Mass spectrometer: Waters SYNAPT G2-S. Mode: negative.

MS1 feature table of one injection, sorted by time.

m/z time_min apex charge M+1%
391.2123 0.68 8.9e2 - -
389.1977 0.68 8.5e2 - -
363.1818 0.68 8.4e2 - -
195.0634 0.68 7.8e2 - -
587.1220 0.68 7.6e2 - -
196.0233 0.68 7.3e2 - -
249.0197 0.68 6.6e2 - -
441.2170 0.68 6.6e2 - -
437.1853 0.68 6.5e2 - -
441.0303 0.68 5.9e2 - -
497.1709 0.68 5.6e2 - -
1035.3306 0.68 5.4e2 - -
564.1300 0.71 9.0e2 - -
481.1786 0.71 8.9e2 - -
397.1882 0.71 8.8e2 - -
343.2139 0.71 8.7e2 - -
215.1286 0.71 8.3e2 - -
409.2236 0.71 8.0e2 - -
231.9314 0.71 7.4e2 - -
199.0967 0.71 7.3e2 - -
213.1131 0.71 7.2e2 - -
157.0865 0.71 6.6e2 - -
115.9201 0.71 6.3e2 - -
251.0914 0.71 5.7e2 - -
125.0964 0.71 5.2e2 - -
121.0290 0.71 4.7e2 - -
117.9274 0.71 4.4e2 - -
319.9821 0.71 4.1e2 - -
203.0922 0.71 4.1e2 - -
150.9797 0.73 8.4e2 - -
187.9419 0.73 6.9e2 - -
362.8757 0.73 5.0e2 - -
236.0775 0.75 7.1e2 - -
220.9863 0.75 7.1e2 - -
192.9909 0.75 7.1e2 - -
99.9249 0.75 5.6e2 - -
87.9245 0.75 5.2e2 - -
444.9929 0.75 5.1e2 - -
454.0666 0.76 9.3e2 - -
262.8574 0.76 9.1e2 - -
116.0344 0.76 7.3e2 - -
394.1352 0.76 6.0e2 - -
177.9550 0.76 4.5e2 - -
225.0071 0.78 8.0e2 - -
87.0082 0.78 3.8e2 - -
486.1143 0.80 6.9e2 - -
132.8670 0.80 6.4e2 - -
347.1464 0.80 5.9e2 - -
361.0896 0.80 4.3e2 - -
220.8541 0.81 4.8e2 - -
311.9609 0.81 3.4e2 - -
203.8436 0.83 7.5e2 - -
168.8341 0.83 7.5e2 - -
129.8673 0.83 7.3e2 - -
177.8448 0.83 7.0e2 - -
179.8408 0.83 6.9e2 - -
415.6497 0.83 6.9e2 - -
134.8937 0.83 6.4e2 - -
148.8627 0.83 5.3e2 - -
211.8301 0.83 4.8e2 - -
181.8381 0.83 3.3e2 - -
447.6520 0.83 3.2e2 - -
445.6602 0.85 9.2e2 - -
163.8373 0.85 7.8e2 - -
110.9756 0.85 7.5e2 - -
213.0434 0.85 5.9e2 - -
124.8903 0.85 5.5e2 - -
152.9856 0.85 4.4e2 - -
306.7043 0.85 3.4e2 - -
255.8231 0.87 8.6e2 - -
196.9440 0.87 8.5e2 - -
181.0169 0.87 8.0e2 - -
189.8589 0.87 7.9e2 - -
143.8647 0.87 7.8e2 - -
173.8851 0.87 7.7e2 - -
312.7362 0.87 7.1e2 - -
243.7908 0.87 6.5e2 - -
269.7385 0.87 4.7e2 - -
222.8303 0.87 3.6e2 - -
216.8552 0.87 3.5e2 - -
267.7415 0.87 3.4e2 - -
159.8785 0.87 3.0e2 - -
159.8590 0.88 9.2e2 - -
241.7935 0.88 8.0e2 - -
277.7702 0.88 7.8e2 - -
187.8608 0.88 7.7e2 - -
123.9012 0.88 5.8e2 - -
128.8774 0.88 5.6e2 - -
289.7953 0.88 5.2e2 - -
206.8425 0.88 5.1e2 - -
219.8637 0.88 5.0e2 - -
221.8239 0.88 4.9e2 - -
324.7650 0.88 4.6e2 - -
262.8593 0.88 4.2e2 - -
215.8863 0.88 3.8e2 - -
252.9172 0.88 3.1e2 - -
276.9937 0.88 2.2e2 - -
257.8190 0.90 7.2e2 - -
332.7965 0.90 6.2e2 - -
172.8676 0.90 5.6e2 - -
208.8375 0.90 5.3e2 - -
295.8302 0.90 3.7e2 - -
170.9470 0.90 3.2e2 - -
191.9456 0.90 3.0e2 - -
183.8790 0.90 2.8e2 - -
287.7985 0.92 9.1e2 - -
227.8943 0.92 9.0e2 - -
126.8804 0.92 6.7e2 - -
156.8945 0.92 4.0e2 - -
171.8775 0.92 3.8e2 - -
188.8547 0.92 3.4e2 - -
166.9236 0.92 3.3e2 - -
180.0331 0.92 3.3e2 - -
279.7656 0.92 3.2e2 - -
223.8218 0.92 3.0e2 - -
443.7579 0.92 2.7e2 - -
222.8407 0.92 2.4e2 - -
275.8806 0.92 2.3e2 - -
243.0328 0.93 8.2e2 - -
136.9092 0.93 7.4e2 - -
170.8704 0.93 6.5e2 - -
182.8967 0.93 5.5e2 - -
135.9006 0.93 5.5e2 - -
231.9324 0.93 5.1e2 - -
340.8306 0.93 4.6e2 - -
410.8156 0.93 4.6e2 - -
186.8555 0.93 4.2e2 - -
195.0330 0.93 4.1e2 - -
377.0039 0.93 3.8e2 - -
400.7832 0.93 2.2e2 - -
324.8483 0.93 1.8e2 - -
136.9321 0.93 1.6e2 - -
137.8982 0.93 1.4e2 - -
197.9017 0.95 5.9e2 - -
223.9006 0.95 3.6e2 - -
253.8384 0.95 3.4e2 - -
252.8306 0.95 3.4e2 - -
283.8534 0.95 2.2e2 - -
177.9560 0.95 2.0e2 - -
299.8248 0.97 6.1e2 - -
217.9019 0.97 5.8e2 - -
138.9063 0.97 3.2e2 - -
231.8750 0.97 2.9e2 - -
145.9415 0.97 1.7e2 - -
344.8216 0.99 5.9e2 - -
231.8708 0.99 5.6e2 - -
295.9053 0.99 5.0e2 - -
204.9937 0.99 4.1e2 - -
218.8692 0.99 3.4e2 - -
326.8321 0.99 2.6e2 - -
297.9015 0.99 2.1e2 - -
291.8843 1.00 6.1e2 - -
496.7892 1.00 3.3e2 - -
412.8090 1.00 2.1e2 - -
350.8302 1.00 1.8e2 - -
365.8832 1.02 8.3e2 - -
221.8440 1.02 7.1e2 - -
308.8611 1.02 6.3e2 - -
278.8528 1.02 5.6e2 - -
309.8584 1.02 4.7e2 - -
170.9418 1.02 3.8e2 - -
362.8762 1.02 3.4e2 - -
316.8706 1.02 3.3e2 - -
378.7792 1.02 2.7e2 - -
144.9426 1.02 2.5e2 - -
407.8159 1.02 2.1e2 - -
160.9751 1.02 1.8e2 - -
198.9365 1.05 6.7e2 - -
134.8646 1.05 6.2e2 - -
500.7875 1.05 4.4e2 - -
310.8592 1.05 4.4e2 - -
132.8676 1.05 4.1e2 - -
505.8054 1.05 3.8e2 - -
143.9359 1.05 3.6e2 - -
179.9348 1.05 3.5e2 - -
233.1545 1.05 3.1e2 - -
237.9302 1.05 2.9e2 - -
457.7835 1.05 2.8e2 - -
311.8514 1.05 2.5e2 - -
246.9438 1.05 2.3e2 - -
476.7764 1.05 2.1e2 - -
187.9411 1.07 7.0e2 - -
191.9369 1.07 6.6e2 - -
443.8313 1.07 5.8e2 - -
279.8591 1.07 4.0e2 - -
488.8313 1.07 3.5e2 - -
304.8662 1.07 3.3e2 - -
233.9467 1.07 3.2e2 - -
295.8331 1.07 3.2e2 - -
439.8185 1.07 3.1e2 - -
469.7811 1.07 3.1e2 - -
418.8476 1.07 2.8e2 - -
390.8713 1.07 2.3e2 - -
245.8590 1.07 2.2e2 - -
420.7880 1.07 1.6e2 - -
305.8610 1.08 7.9e2 - -
350.8596 1.08 7.7e2 - -
353.8565 1.08 7.1e2 - -
482.8119 1.08 4.9e2 - -
289.8832 1.08 3.9e2 - -
173.8704 1.08 3.5e2 - -
274.8599 1.08 3.5e2 - -
241.8950 1.08 3.3e2 - -
303.8643 1.08 2.9e2 - -
359.8738 1.08 2.5e2 - -
550.8005 1.08 2.5e2 - -
566.7736 1.08 2.4e2 - -
290.8876 1.08 2.3e2 - -
189.9568 1.10 8.4e2 - -
323.9016 1.10 8.1e2 - -
237.9264 1.10 5.0e2 - -
166.9108 1.10 3.3e2 - -
208.9767 1.10 2.5e2 - -
403.8732 1.10 2.4e2 - -
261.8703 1.10 2.4e2 - -
339.8631 1.10 2.2e2 - -
104.9276 1.10 2.0e2 - -
171.0120 1.12 9.3e2 - -
437.8153 1.12 5.1e2 - -
210.9488 1.12 5.0e2 - -
408.8253 1.12 3.9e2 - -
192.9297 1.12 3.5e2 - -
168.8898 1.12 3.5e2 - -
391.8897 1.12 3.4e2 - -
492.7747 1.12 3.2e2 - -
344.8659 1.12 2.9e2 - -
215.9062 1.12 2.3e2 - -
291.8610 1.12 1.7e2 - -
136.9833 1.13 5.1e2 - -
311.8333 1.13 5.0e2 - -
285.9092 1.13 4.9e2 - -
115.9196 1.13 4.6e2 - -
326.9021 1.13 3.0e2 - -
335.8844 1.13 2.9e2 - -
304.8718 1.13 2.7e2 - -
188.9487 1.13 2.6e2 - -
154.9464 1.13 2.5e2 - -
294.8297 1.13 2.3e2 - -
193.9079 1.13 2.3e2 - -
322.8787 1.13 1.9e2 - -
409.8205 1.13 1.5e2 - -
375.8441 1.15 8.9e2 - -
188.9312 1.15 3.5e2 - -
395.7839 1.15 3.4e2 - -
218.9471 1.15 3.0e2 - -
118.9658 1.15 2.7e2 - -
127.8695 1.15 1.7e2 - -
318.8880 1.15 1.6e2 - -
219.8611 1.15 1.6e2 - -
163.9288 1.15 1.4e2 - -
236.9273 1.17 6.2e2 - -
453.8215 1.17 3.5e2 - -
357.8383 1.17 3.4e2 - -
466.8218 1.17 3.2e2 - -
250.9109 1.17 2.8e2 - -
264.8740 1.17 2.6e2 - -
197.8924 1.17 2.5e2 - -
336.8924 1.17 2.0e2 - -
410.8099 1.17 1.6e2 - -
261.8510 1.19 6.5e2 - -
335.8913 1.19 4.8e2 - -
264.8707 1.19 3.1e2 - -
147.9407 1.19 3.0e2 - -
182.8952 1.19 2.9e2 - -
469.8315 1.19 2.8e2 - -
195.0499 1.19 1.7e2 - -
445.7557 1.19 1.4e2 - -
236.9287 1.20 8.3e2 - -
356.8308 1.20 7.0e2 - -
309.8540 1.20 5.7e2 - -
308.8561 1.20 5.2e2 - -
147.8912 1.20 4.9e2 - -
424.8172 1.20 4.7e2 - -
207.9753 1.20 4.3e2 - -
144.9586 1.20 3.6e2 - -
164.8950 1.20 3.1e2 - -
158.8922 1.20 2.5e2 - -
391.8120 1.20 1.5e2 - -
184.9496 1.22 3.2e2 - -
186.9309 1.22 3.0e2 - -
294.8342 1.22 2.9e2 - -
179.9278 1.22 2.1e2 - -
142.9458 1.22 1.9e2 - -
243.8781 1.22 1.4e2 - -
262.8579 1.24 7.1e2 - -
453.7871 1.24 7.1e2 - -
304.9146 1.24 6.0e2 - -
161.9257 1.24 4.6e2 - -
248.9441 1.24 3.3e2 - -
358.8158 1.24 3.1e2 - -
385.8345 1.24 2.8e2 - -
511.8144 1.24 2.5e2 - -
152.9034 1.24 2.4e2 - -
237.9273 1.24 2.0e2 - -
195.9124 1.25 5.6e2 - -
353.8573 1.25 4.3e2 - -
407.8157 1.25 3.5e2 - -
305.8778 1.25 2.7e2 - -
418.8449 1.25 2.1e2 - -
257.9139 1.25 2.1e2 - -
101.9411 1.25 1.7e2 - -
217.8620 1.27 7.4e2 - -
191.9364 1.27 6.4e2 - -
363.8924 1.27 3.1e2 - -
416.8487 1.27 2.6e2 - -
379.8211 1.27 2.4e2 - -
395.7822 1.27 2.2e2 - -
228.9574 1.29 3.9e2 - -
112.9846 1.29 3.5e2 - -
310.8586 1.29 3.2e2 - -
324.8601 1.29 2.7e2 - -
334.8754 1.29 2.2e2 - -
326.8344 1.29 2.1e2 - -
454.7979 1.29 1.4e2 - -
338.8608 1.31 6.3e2 - -
163.9407 1.31 5.4e2 - -
188.9328 1.31 2.9e2 - -
165.9026 1.31 2.9e2 - -
140.8995 1.31 1.4e2 - -
210.9504 1.32 5.2e2 - -
230.9558 1.32 3.9e2 - -
523.7903 1.32 3.0e2 - -
204.9931 1.32 2.9e2 - -
566.7703 1.32 2.5e2 - -
159.8937 1.34 4.1e2 - -
241.8920 1.34 3.9e2 - -
276.8974 1.34 2.9e2 - -
523.7758 1.34 2.7e2 - -
311.8488 1.34 2.4e2 - -
486.7719 1.34 2.4e2 - -
167.9171 1.34 1.8e2 - -
410.8148 1.34 1.6e2 - -
150.9154 1.36 5.8e2 - -
218.9825 1.36 4.4e2 - -
297.9026 1.36 3.9e2 - -
245.8607 1.36 3.3e2 - -
436.8145 1.36 3.1e2 - -
206.9189 1.36 3.0e2 - -
351.8818 1.36 2.7e2 - -
237.9067 1.36 2.2e2 - -
365.8859 1.39 9.2e2 - -
158.9777 1.39 4.5e2 - -
394.8905 1.39 2.8e2 - -
324.8635 1.39 2.8e2 - -
336.8958 1.39 2.7e2 - -
334.8633 1.39 2.5e2 - -
451.7895 1.39 2.3e2 - -
258.9153 1.40 5.2e2 - -
434.8135 1.40 2.1e2 - -
222.9852 1.40 2.1e2 - -
667.7079 1.40 1.9e2 - -
435.8190 1.40 1.6e2 - -
241.8825 1.42 8.0e2 - -
180.9230 1.42 6.8e2 - -
291.8812 1.42 4.5e2 - -
521.7813 1.42 4.2e2 - -
488.8261 1.42 3.3e2 - -
326.9052 1.42 2.9e2 - -
420.7895 1.42 2.8e2 - -
232.9347 1.42 2.0e2 - -
504.8052 1.42 1.9e2 - -
383.8534 1.42 1.8e2 - -
605.7590 1.42 1.2e2 - -
338.8556 1.44 4.7e2 - -
211.9085 1.44 3.2e2 - -
589.7654 1.44 3.1e2 - -
306.8665 1.44 2.3e2 - -
291.8864 1.45 3.8e2 - -
350.8303 1.45 3.1e2 - -
463.8110 1.45 2.1e2 - -
308.8622 1.47 5.9e2 - -
276.8942 1.47 2.4e2 - -
358.8093 1.47 2.3e2 - -
618.7800 1.47 1.7e2 - -
521.7746 1.49 6.4e2 - -
236.9296 1.49 6.3e2 - -
408.8186 1.49 4.5e2 - -
209.9261 1.49 2.6e2 - -
104.9274 1.49 2.4e2 - -
290.8926 1.49 1.9e2 - -
191.9457 1.49 1.5e2 - -
212.9142 1.51 3.9e2 - -
303.8609 1.51 3.1e2 - -
456.8595 1.51 2.6e2 - -
359.8692 1.51 2.4e2 - -
261.8698 1.51 2.3e2 - -
311.8529 1.51 2.0e2 - -
203.9358 1.51 1.5e2 - -
309.8580 1.52 4.4e2 - -
496.7925 1.52 3.4e2 - -
195.0513 1.52 3.1e2 - -
184.9497 1.52 2.7e2 - -
476.7756 1.52 2.4e2 - -
304.9169 1.54 3.1e2 - -
392.8482 1.54 2.6e2 - -
218.8700 1.54 2.5e2 - -
454.7958 1.54 1.9e2 - -
142.9448 1.54 1.8e2 - -
233.1547 1.54 1.6e2 - -
278.8513 1.56 4.6e2 - -
